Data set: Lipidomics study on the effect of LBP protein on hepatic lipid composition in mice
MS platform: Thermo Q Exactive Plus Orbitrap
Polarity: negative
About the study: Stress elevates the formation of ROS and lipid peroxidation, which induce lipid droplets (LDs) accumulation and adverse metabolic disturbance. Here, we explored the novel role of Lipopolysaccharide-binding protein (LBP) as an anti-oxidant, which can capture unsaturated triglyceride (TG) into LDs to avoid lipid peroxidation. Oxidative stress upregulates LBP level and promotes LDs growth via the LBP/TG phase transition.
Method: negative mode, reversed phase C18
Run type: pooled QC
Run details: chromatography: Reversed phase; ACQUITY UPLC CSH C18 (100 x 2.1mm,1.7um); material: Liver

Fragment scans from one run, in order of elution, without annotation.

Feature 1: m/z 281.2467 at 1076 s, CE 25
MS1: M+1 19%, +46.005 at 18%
# > 20 %
281.2464
# ≤ 20 %
126.9032

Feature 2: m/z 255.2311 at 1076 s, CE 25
# > 20 %
255.2312
# ≤ 20 %
126.9030, 186.9275, 211.1326, 186.9994, 110.9252, 211.1681, 120.8710

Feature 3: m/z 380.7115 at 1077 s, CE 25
# > 20 %
126.9032, 380.7115

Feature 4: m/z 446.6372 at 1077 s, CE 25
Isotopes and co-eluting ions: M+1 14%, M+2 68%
# > 20 %
126.9032
# ≤ 20 %
174.9527

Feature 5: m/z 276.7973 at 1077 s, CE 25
# > 20 %
276.7973, 126.9032

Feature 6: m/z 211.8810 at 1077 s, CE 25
# > 20 %
126.9031, 211.8806

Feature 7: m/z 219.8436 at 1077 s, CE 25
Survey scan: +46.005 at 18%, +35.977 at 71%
# > 20 %
219.8435
# ≤ 20 %
160.8402, 161.8551, 129.8656, 110.9224, 101.0183

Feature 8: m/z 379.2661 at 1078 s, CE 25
# > 20 %
174.9544
# ≤ 20 %
242.9414, 126.9031

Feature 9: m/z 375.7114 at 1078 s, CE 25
# > 20 %
375.7126
# ≤ 20 %
301.5282, 96.1150, 100.2633

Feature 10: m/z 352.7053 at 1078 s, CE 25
# > 20 %
352.7050, 126.9031

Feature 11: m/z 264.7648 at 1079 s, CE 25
# > 20 %
126.9032, 264.7650, 96.9585
# ≤ 20 %
230.9538, 180.0312, 168.8272

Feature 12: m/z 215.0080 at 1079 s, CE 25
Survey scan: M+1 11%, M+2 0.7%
# > 20 %
215.0078
# ≤ 20 %
214.9582

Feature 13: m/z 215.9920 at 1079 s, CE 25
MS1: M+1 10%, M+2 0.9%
# > 20 %
215.9919
# ≤ 20 %
157.8612, 125.8714, 144.0072

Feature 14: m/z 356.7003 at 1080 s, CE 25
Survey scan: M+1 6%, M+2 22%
# > 20 %
356.6999, 126.9032
# ≤ 20 %
310.9024, 268.2258, 110.9287, 212.1958, 80.9373

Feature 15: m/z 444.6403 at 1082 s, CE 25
# > 20 %
126.9032

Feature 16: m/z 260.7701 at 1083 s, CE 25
# > 20 %
126.9031, 260.7698
# ≤ 20 %
187.0958, 125.0953

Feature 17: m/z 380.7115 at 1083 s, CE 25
# > 20 %
126.9032, 380.7115

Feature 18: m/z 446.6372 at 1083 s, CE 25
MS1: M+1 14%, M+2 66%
# > 20 %
446.6370, 126.9032

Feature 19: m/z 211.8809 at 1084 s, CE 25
# > 20 %
126.9032, 211.8808

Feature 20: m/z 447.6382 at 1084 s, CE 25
# > 20 %
447.6378, 126.9035
# ≤ 20 %
229.3961, 98.2643, 113.7683, 84.3012, 150.0335, 76.2055, 203.6776

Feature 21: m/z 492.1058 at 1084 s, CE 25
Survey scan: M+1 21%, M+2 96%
# > 20 %
456.1288, 492.1063
# ≤ 20 %
220.8515, 227.2553, 248.0600

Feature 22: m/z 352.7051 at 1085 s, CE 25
# > 20 %
352.7050, 126.9031

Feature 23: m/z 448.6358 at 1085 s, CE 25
# > 20 %
448.6357, 126.9032
# ≤ 20 %
98.2652, 87.6502, 231.2772, 192.5617

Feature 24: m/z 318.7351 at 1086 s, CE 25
# > 20 %
318.7350
# ≤ 20 %
165.0777, 184.9901, 126.9037

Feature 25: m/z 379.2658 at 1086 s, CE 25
# > 20 %
174.9544
# ≤ 20 %
110.9290, 81.0976, 271.8530

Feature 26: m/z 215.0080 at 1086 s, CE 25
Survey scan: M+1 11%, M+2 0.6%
# > 20 %
215.0078
# ≤ 20 %
215.0562, 214.9590, 215.0468

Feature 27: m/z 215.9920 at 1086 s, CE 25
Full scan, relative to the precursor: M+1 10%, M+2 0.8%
# > 20 %
215.9918
# ≤ 20 %
125.8714, 157.8613, 144.0072

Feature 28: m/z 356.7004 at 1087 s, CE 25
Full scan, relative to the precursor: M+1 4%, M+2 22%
# > 20 %
356.7002, 126.9032
# ≤ 20 %
310.9029

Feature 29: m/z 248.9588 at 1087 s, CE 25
# > 20 %
112.9838
# ≤ 20 %
154.9719, 126.9028

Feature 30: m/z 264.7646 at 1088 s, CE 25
# > 20 %
126.9032, 264.7644
# ≤ 20 %
96.9584

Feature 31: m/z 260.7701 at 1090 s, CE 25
# > 20 %
126.9032, 260.7701, 187.0953
# ≤ 20 %
125.0952

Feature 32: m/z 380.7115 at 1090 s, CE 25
# > 20 %
126.9032, 380.7114

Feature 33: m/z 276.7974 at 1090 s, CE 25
# > 20 %
276.7972, 126.9031

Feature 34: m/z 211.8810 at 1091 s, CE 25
# > 20 %
126.9032, 211.8806

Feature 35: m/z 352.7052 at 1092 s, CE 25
# > 20 %
352.7051, 126.9032

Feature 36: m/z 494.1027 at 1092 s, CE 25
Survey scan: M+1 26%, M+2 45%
# > 20 %
458.1271, 494.1006, 456.1306, 222.8477
# ≤ 20 %
220.8508, 438.6842, 126.9023, 270.7973, 156.8877

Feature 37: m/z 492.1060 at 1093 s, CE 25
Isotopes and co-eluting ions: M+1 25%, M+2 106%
# > 20 %
456.1296, 492.1059, 220.8515
# ≤ 20 %
220.9794, 261.0537, 296.0492

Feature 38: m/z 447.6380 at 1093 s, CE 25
# > 20 %
126.9032
# ≤ 20 %
171.1348, 387.2514, 194.0464

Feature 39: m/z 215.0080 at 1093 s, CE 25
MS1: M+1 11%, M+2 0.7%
# > 20 %
215.0078
# ≤ 20 %
215.0559, 214.9581, 215.0470, 215.1270

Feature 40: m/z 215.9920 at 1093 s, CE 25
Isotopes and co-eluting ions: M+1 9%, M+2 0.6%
# > 20 %
215.9915
# ≤ 20 %
144.0072, 125.8715, 157.8613

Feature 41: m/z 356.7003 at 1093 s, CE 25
# > 20 %
356.7003, 126.9032
# ≤ 20 %
310.9037

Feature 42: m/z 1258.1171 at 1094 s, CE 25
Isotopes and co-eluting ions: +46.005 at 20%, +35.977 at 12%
# > 20 %
1258.1003, 798.8074, 226.2277, 308.7173, 191.1751

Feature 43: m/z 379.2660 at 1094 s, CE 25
# > 20 %
174.9542, 227.2553, 301.5477
# ≤ 20 %
184.8606, 143.4447, 104.4466, 141.7864

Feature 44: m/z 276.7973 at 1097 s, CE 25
# > 20 %
276.7970, 126.9031

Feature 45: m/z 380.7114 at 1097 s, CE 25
# > 20 %
126.9030, 380.7110

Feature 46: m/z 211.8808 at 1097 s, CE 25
# > 20 %
126.9030, 211.8806

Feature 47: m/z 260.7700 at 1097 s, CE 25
# > 20 %
126.9032, 260.7701, 187.0954
# ≤ 20 %
125.0957, 224.8380

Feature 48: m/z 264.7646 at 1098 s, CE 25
# > 20 %
126.9032, 264.7649, 96.9585
# ≤ 20 %
180.0321

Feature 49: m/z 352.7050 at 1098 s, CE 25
# > 20 %
352.7050, 126.9032
# ≤ 20 %
227.6938, 301.5419

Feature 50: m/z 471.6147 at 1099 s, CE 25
# > 20 %
344.7110, 97.0644, 255.2322
# ≤ 20 %
233.1015, 215.0911, 159.0650, 113.0225, 125.0962, 126.9036, 227.2005, 119.9454, 158.0674, 86.9589

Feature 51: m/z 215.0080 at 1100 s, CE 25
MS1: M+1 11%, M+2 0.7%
# > 20 %
215.0078
# ≤ 20 %
215.0572, 215.0467, 214.9595
